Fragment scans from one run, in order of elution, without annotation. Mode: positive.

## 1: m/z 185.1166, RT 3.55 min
Masse 97.9446 Int. 380, Masse 97.9509 Int. 904, Masse 97.9572 Int. 999, Masse 97.9635 Int. 428, Masse 124.9347 Int. 380

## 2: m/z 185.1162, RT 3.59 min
Masse 97.0166 Int. 626, Masse 97.0228 Int. 999, Masse 97.0291 Int. 770, Masse 97.0354 Int. 325, Masse 98.9592 Int. 337, Masse 98.9656 Int. 349, Masse 105.0069 Int. 722, Masse 123.0464 Int. 554, Masse 173.1006 Int. 722, Masse 183.0239 Int. 746

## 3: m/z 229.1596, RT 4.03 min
Masse 102.9088 Int. 999, Masse 113.0362 Int. 406, Masse 119.9661 Int. 827, Masse 165.0492 Int. 656

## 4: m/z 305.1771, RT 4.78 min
Masse 97.0228 Int. 494, Masse 97.0291 Int. 636, Masse 102.0665 Int. 717, Masse 120.0287 Int. 818, Masse 147.1162 Int. 575, Masse 157.0861 Int. 888, Masse 162.0117 Int. 848, Masse 187.0238 Int. 999, Masse 243.0158 Int. 596, Masse 303.1361 Int. 575

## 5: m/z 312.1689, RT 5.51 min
Masse 181.9001 Int. 123, Masse 189.0879 Int. 728, Masse 199.0945 Int. 518, Masse 206.0639 Int. 999, Masse 250.2067 Int. 185

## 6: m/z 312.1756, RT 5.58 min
Masse 101.0169 Int. 530, Masse 101.0233 Int. 361, Masse 134.9824 Int. 686, Masse 135.0414 Int. 518, Masse 155.1419 Int. 638, Masse 195.1443 Int. 686, Masse 213.9234 Int. 819, Masse 218.8751 Int. 505, Masse 250.0159 Int. 433, Masse 257.0543 Int. 999

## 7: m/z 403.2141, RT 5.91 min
Masse 159.1065 Int. 762, Masse 171.1092 Int. 999, Masse 184.1685 Int. 965, Masse 206.1368 Int. 745, Masse 229.0734 Int. 830, Masse 279.0526 Int. 711, Masse 285.0471 Int. 779, Masse 295.1066 Int. 880, Masse 367.1757 Int. 948, Masse 401.3551 Int. 863

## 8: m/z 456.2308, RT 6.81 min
Masse 95.0808 Int. 873, Masse 131.0853 Int. 847, Masse 137.0638 Int. 885, Masse 137.0713 Int. 911, Masse 179.1098 Int. 911, Masse 195.9970 Int. 873, Masse 196.0059 Int. 835, Masse 223.1428 Int. 885, Masse 245.1292 Int. 999, Masse 396.1173 Int. 873

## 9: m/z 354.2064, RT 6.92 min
Masse 95.0808 Int. 604, Masse 95.0870 Int. 999, Masse 95.0932 Int. 777, Masse 120.9909 Int. 999, Masse 123.9287 Int. 765, Masse 181.0701 Int. 925, Masse 197.1011 Int. 950, Masse 222.0625 Int. 851, Masse 226.9252 Int. 777, Masse 284.2970 Int. 863

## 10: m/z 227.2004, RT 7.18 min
Masse 100.0489 Int. 493, Masse 100.0553 Int. 908, Masse 100.0616 Int. 830, Masse 100.0680 Int. 402, Masse 100.0743 Int. 182, Masse 100.0807 Int. 117, Masse 103.0506 Int. 623, Masse 118.9318 Int. 869, Masse 137.0564 Int. 999, Masse 144.0509 Int. 506

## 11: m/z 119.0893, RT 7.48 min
Masse 110.9125 Int. 999

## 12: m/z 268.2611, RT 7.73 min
Masse 136.0545 Int. 964, Masse 189.9273 Int. 140, Masse 258.0634 Int. 999

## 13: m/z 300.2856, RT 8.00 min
Masse 95.0870 Int. 423, Masse 95.0932 Int. 935, Masse 95.0994 Int. 948, Masse 95.1056 Int. 551, Masse 95.1118 Int. 230, Masse 95.1180 Int. 141, Masse 113.9632 Int. 474, Masse 197.1278 Int. 999, Masse 213.1531 Int. 448, Masse 285.2938 Int. 615

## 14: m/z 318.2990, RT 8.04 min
Masse 95.0746 Int. 672, Masse 95.0808 Int. 999, Masse 95.0870 Int. 982, Masse 95.0932 Int. 629, Masse 109.0940 Int. 655, Masse 132.0470 Int. 732, Masse 207.0223 Int. 568, Masse 264.2729 Int. 706, Masse 282.2873 Int. 766, Masse 301.0828 Int. 672

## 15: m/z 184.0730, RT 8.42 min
Masse 124.9489 Int. 157, Masse 137.0267 Int. 999, Masse 151.9781 Int. 803, Masse 153.0291 Int. 411

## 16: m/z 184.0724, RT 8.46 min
Masse 177.5915 Int. 357, Masse 177.6000 Int. 999, Masse 177.6085 Int. 999, Masse 177.6169 Int. 500

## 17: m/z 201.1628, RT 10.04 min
Masse 119.0843 Int. 999, Masse 120.0913 Int. 818, Masse 130.0620 Int. 545, Masse 155.0628 Int. 558

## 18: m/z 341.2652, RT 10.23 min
Masse 106.0835 Int. 743, Masse 139.9941 Int. 999, Masse 174.9690 Int. 674, Masse 175.9196 Int. 697, Masse 175.9955 Int. 383, Masse 201.1700 Int. 662, Masse 214.8161 Int. 267, Masse 230.1223 Int. 929, Masse 244.2053 Int. 500

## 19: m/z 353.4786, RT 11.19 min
Masse 121.0747 Int. 519, Masse 161.9955 Int. 999, Masse 185.9656 Int. 597, Masse 222.0152 Int. 350, Masse 224.0260 Int. 454, Masse 254.0287 Int. 714

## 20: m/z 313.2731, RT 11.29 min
Masse 104.9743 Int. 243, Masse 124.9915 Int. 154, Masse 161.0995 Int. 999, Masse 274.0884 Int. 589, Masse 274.2146 Int. 282

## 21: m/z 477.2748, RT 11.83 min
Masse 181.0188 Int. 999, Masse 201.0169 Int. 706, Masse 211.0626 Int. 564, Masse 213.0233 Int. 628, Masse 229.1695 Int. 606, Masse 311.1501 Int. 521, Masse 415.2274 Int. 792, Masse 435.2912 Int. 714, Masse 435.3177 Int. 521, Masse 473.3363 Int. 642

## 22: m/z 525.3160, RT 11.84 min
Masse 97.0979 Int. 588, Masse 108.0748 Int. 717, Masse 147.1162 Int. 764, Masse 181.0103 Int. 576, Masse 239.1403 Int. 705, Masse 305.9291 Int. 999, Masse 397.1925 Int. 552, Masse 411.2380 Int. 823, Masse 445.3397 Int. 776, Masse 509.3996 Int. 670

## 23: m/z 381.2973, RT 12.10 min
Masse 97.0979 Int. 444, Masse 97.1042 Int. 424, Masse 121.1027 Int. 666, Masse 131.0053 Int. 575, Masse 147.1162 Int. 343, Masse 153.0291 Int. 575, Masse 157.0941 Int. 999, Masse 200.0006 Int. 545, Masse 293.2221 Int. 585, Masse 324.2929 Int. 313

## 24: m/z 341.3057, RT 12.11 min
Masse 97.0917 Int. 697, Masse 97.0979 Int. 813, Masse 97.1042 Int. 755, Masse 97.1104 Int. 616, Masse 121.0957 Int. 755, Masse 163.9658 Int. 511, Masse 178.9993 Int. 616, Masse 183.1356 Int. 999, Masse 227.0400 Int. 523, Masse 257.1866 Int. 558

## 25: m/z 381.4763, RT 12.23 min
Masse 145.1048 Int. 407, Masse 157.0941 Int. 752, Masse 173.1424 Int. 679, Masse 183.1356 Int. 999, Masse 212.0695 Int. 703, Masse 253.1892 Int. 752, Masse 341.7932 Int. 752, Masse 379.1745 Int. 481, Masse 379.2239 Int. 777

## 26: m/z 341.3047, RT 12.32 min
Masse 102.1242 Int. 999, Masse 123.1239 Int. 562, Masse 176.9742 Int. 765, Masse 185.0832 Int. 983, Masse 301.9320 Int. 874, Masse 327.2964 Int. 359

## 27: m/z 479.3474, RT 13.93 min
Masse 189.1665 Int. 634, Masse 227.0496 Int. 619, Masse 236.2224 Int. 999, Masse 269.1895 Int. 634, Masse 399.1823 Int. 698, Masse 411.3797 Int. 317, Masse 411.4055 Int. 317, Masse 411.4828 Int. 254, Masse 475.3143 Int. 967

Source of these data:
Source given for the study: Fungi
Instrument: micrOTOF
Preparation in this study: Crude extracts of fungal pure cultures analysed by UPLC-HR-ESI-MS/MS on a micrOTOF instrument.
Material: crude extract of pure culture
Setting: root endosphere of plants, Europe
Method: UPLC-HR-ESI-MS/MS micrOTOF
Dataset: Metabolomics-based chemotaxonomy of root endophytic fungi - UPLC-HR-ESI-MS/MS dataset
